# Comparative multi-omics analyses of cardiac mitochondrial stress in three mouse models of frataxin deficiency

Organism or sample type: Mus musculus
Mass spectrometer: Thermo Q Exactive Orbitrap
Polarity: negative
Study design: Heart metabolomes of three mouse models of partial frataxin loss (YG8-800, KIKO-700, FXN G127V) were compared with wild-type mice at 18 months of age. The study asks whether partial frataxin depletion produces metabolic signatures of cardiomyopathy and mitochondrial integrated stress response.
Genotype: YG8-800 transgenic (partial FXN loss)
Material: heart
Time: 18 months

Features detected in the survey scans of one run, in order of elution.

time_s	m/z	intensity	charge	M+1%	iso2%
809	416.966	1.8e5	-	-	-
809	127.004	8.2e4	-	-	-
809	138.980	5.9e4	-	-	-
809	257.007	5.8e4	-	-	-
809	177.004	5.3e4	-	-	-
809	382.550	5.2e4	-	-	-
809	234.941	3.8e4	-	-	-
809	247.166	3.7e4	-	-	-
809	175.025	3.3e4	-	-	-
809	354.984	2.9e4	-	-	-
809	296.008	2.6e4	-	-	-
809	660.992	2.4e4	-	-	-
810	475.030	5.9e4	-	-	-
810	766.018	5.7e4	-	-	-
810	496.932	4.9e4	-	-	-
810	149.009	2.6e4	-	-	-
810	96.973	2.4e4	-	-	-
810	229.012	2.3e4	-	-	-
812	387.081	1.8e5	1	12	-
812	349.054	1.0e5	-	-	-
812	432.558	1.0e5	2	32	-
812	337.000	4.9e4	-	-	-
812	307.007	3.2e4	-	-	-
812	788.000	3.0e4	-	-	-
812	663.024	3.0e4	-	-	-
812	357.070	2.4e4	-	-	-
812	236.957	2.4e4	-	-	-
813	263.475	1.1e5	2	25	-
813	274.003	5.0e4	-	-	-
813	252.491	4.7e4	-	-	-
813	866.124	3.0e4	-	-	-
813	410.563	2.7e4	-	-	-
813	137.987	2.6e4	-	-	-
813	347.002	2.5e4	-	-	-
814	165.019	8.8e4	-	-	-
814	314.880	7.9e4	-	-	-
814	135.023	4.5e4	-	-	-
814	250.973	4.0e4	-	-	-
814	223.046	2.6e4	-	-	-
816	170.997	1.4e5	-	-	-
816	274.872	8.0e4	-	-	-
816	334.880	7.7e4	-	-	-
816	198.918	4.8e4	-	-	-
816	150.001	4.0e4	-	-	-
816	112.955	2.6e4	-	-	-
816	145.087	2.5e4	-	-	-
816	234.914	2.5e4	-	-	-
817	840.045	7.7e4	1	28	-
817	293.486	6.7e4	-	-	-
817	587.979	5.5e4	-	-	-
817	236.903	4.6e4	-	-	-
817	862.027	3.5e4	-	-	-
818	603.966	6.9e4	-	-	-
818	564.064	5.3e4	-	-	-
818	764.049	3.1e4	-	-	-
818	723.924	2.6e4	-	-	-
818	620.020	2.5e4	-	-	-
818	412.869	2.4e4	-	-	-
819	216.928	2.3e5	-	-	-
819	500.972	1.1e5	-	-	-
819	625.949	1.0e5	-	-	-
819	527.970	7.8e4	-	-	-
819	480.972	3.9e4	-	-	-
819	424.977	3.9e4	-	-	-
819	434.864	3.0e4	-	-	-
819	625.186	2.7e4	-	-	-
821	135.024	9.3e4	-	-	-
821	390.955	7.1e4	-	-	-
821	304.982	5.4e4	-	-	-
821	389.958	2.6e4	-	-	-
821	134.988	2.6e4	-	-	-
821	379.018	2.5e4	-	-	-
821	647.930	2.5e4	-	-	-
821	426.913	2.4e4	-	-	-
822	346.948	1.2e5	-	-	-
822	328.937	1.1e5	-	-	-
822	344.987	4.9e4	-	-	-
822	522.954	3.8e4	-	-	-
822	364.958	3.3e4	-	-	-
822	194.997	2.3e4	-	-	-
823	306.940	1.5e5	1	13	-
823	135.035	1.2e5	-	-	-
823	326.973	7.6e4	-	-	-
823	177.048	3.4e4	-	-	-
823	456.993	2.6e4	-	-	-
825	415.037	2.4e5	1	19	-
825	422.026	1.9e5	-	-	-
825	304.992	8.6e4	-	-	-
825	152.072	2.7e4	-	-	-
825	157.013	2.4e4	-	-	-
826	228.996	9.2e4	-	-	-
826	310.988	8.1e4	-	-	-
826	207.004	5.2e4	-	-	-
826	388.966	5.1e4	-	-	-
826	361.008	5.0e4	-	-	-
827	336.887	6.5e4	-	-	-
827	348.955	3.8e4	-	-	-
830	261.073	6.6e4	-	-	-
830	272.000	3.2e4	-	-	-
830	135.039	2.7e4	-	-	-
831	179.020	2.5e4	-	-	-
832	189.124	8.6e4	-	-	-
832	127.004	7.3e4	-	-	-
832	339.070	4.2e4	-	-	-
832	484.028	4.0e4	-	-	-
832	404.014	3.1e4	-	-	-
834	280.013	3.1e4	-	-	-
834	149.988	2.5e4	-	-	-
834	182.009	2.3e4	-	-	-
835	709.122	1.8e5	1	26	12
835	306.067	1.6e5	-	-	-
835	114.936	7.6e4	-	-	-
835	753.085	4.8e4	-	-	-
835	282.029	4.4e4	-	-	-
835	304.079	2.9e4	-	-	-
836	402.011	2.2e5	-	-	-
836	655.109	5.4e4	-	-	-
836	829.080	3.9e4	-	-	-
836	263.023	3.3e4	-	-	-
838	633.127	2.7e5	1	25	8
838	731.104	1.2e5	1	29	-
838	247.057	8.9e4	-	-	-
838	135.026	5.5e4	-	-	-
839	195.992	3.0e5	-	-	-
839	190.036	1.4e5	-	-	-
839	306.568	4.5e4	-	-	-
839	135.072	3.1e4	-	-	-
839	229.046	3.0e4	-	-	-
839	154.026	2.3e4	-	-	-
840	171.006	3.0e5	-	-	-
840	221.984	1.9e5	-	-	-
840	126.003	1.2e5	-	-	-
840	132.030	1.1e5	-	-	-
840	152.002	9.5e4	-	-	-
840	444.033	7.0e4	-	-	-
840	124.999	6.1e4	-	-	-
840	239.140	5.7e4	-	-	-
840	138.031	4.0e4	-	-	-
840	154.062	3.9e4	-	-	-
840	174.041	3.8e4	-	-	-
840	239.077	3.2e4	-	-	-
840	140.046	3.1e4	-	-	-
840	166.018	2.8e4	-	-	-
840	172.025	2.3e4	-	-	-
841	168.005	2.0e5	-	-	-
841	356.999	9.2e4	-	-	-
841	254.991	3.9e4	-	-	-
841	184.976	3.1e4	-	-	-
841	164.994	2.7e4	-	-	-
843	127.004	6.9e4	-	-	-
843	206.030	3.6e4	-	-	-
844	340.968	6.7e4	-	-	-
844	362.997	6.1e4	-	-	-
844	134.025	3.5e4	-	-	-
845	154.975	2.4e5	-	-	-
845	284.911	1.5e5	-	-	-
845	377.013	8.5e4	-	-	-
845	400.993	4.1e4	-	-	-
845	306.908	3.4e4	-	-	-
846	282.963	2.5e5	-	-	-
846	232.952	4.7e4	-	-	-
848	226.942	2.7e5	-	-	-
848	118.999	2.0e5	-	-	-
848	340.940	1.2e5	-	-	-
848	324.919	9.1e4	-	-	-
848	304.945	7.1e4	-	-	-
848	395.023	6.3e4	-	-	-
848	325.071	3.5e4	-	-	-
848	394.924	2.9e4	-	-	-
848	119.031	2.6e4	-	-	-
849	206.967	9.6e4	-	-	-
849	149.009	8.3e4	-	-	-
849	127.004	6.8e4	-	-	-
849	235.046	4.6e4	-	-	-
849	402.921	3.3e4	-	-	-
849	326.926	3.1e4	-	-	-
849	165.067	2.8e4	-	-	-
849	444.914	2.3e4	-	-	-
850	403.555	5.7e4	-	-	-
850	118.918	5.4e4	-	-	-
850	119.030	3.3e4	-	-	-
850	287.963	3.1e4	-	-	-
850	203.056	2.5e4	-	-	-
852	236.023	1.4e5	-	-	-
852	298.932	5.4e4	-	-	-
853	240.018	4.1e4	-	-	-
853	342.929	4.0e4	-	-	-
853	154.928	3.0e4	-	-	-
853	389.985	2.5e4	-	-	-
854	165.040	3.1e5	1	7	-
854	288.959	1.3e5	-	-	-
854	588.075	1.1e5	1	19	-
854	390.981	9.1e4	-	-	-
856	174.947	2.9e5	-	-	-
856	131.083	2.8e5	-	-	-
856	195.906	1.0e5	-	-	-
856	136.964	9.8e4	-	-	-
856	312.008	8.6e4	-	-	-
856	116.983	6.7e4	-	-	-
856	303.083	5.9e4	-	-	-
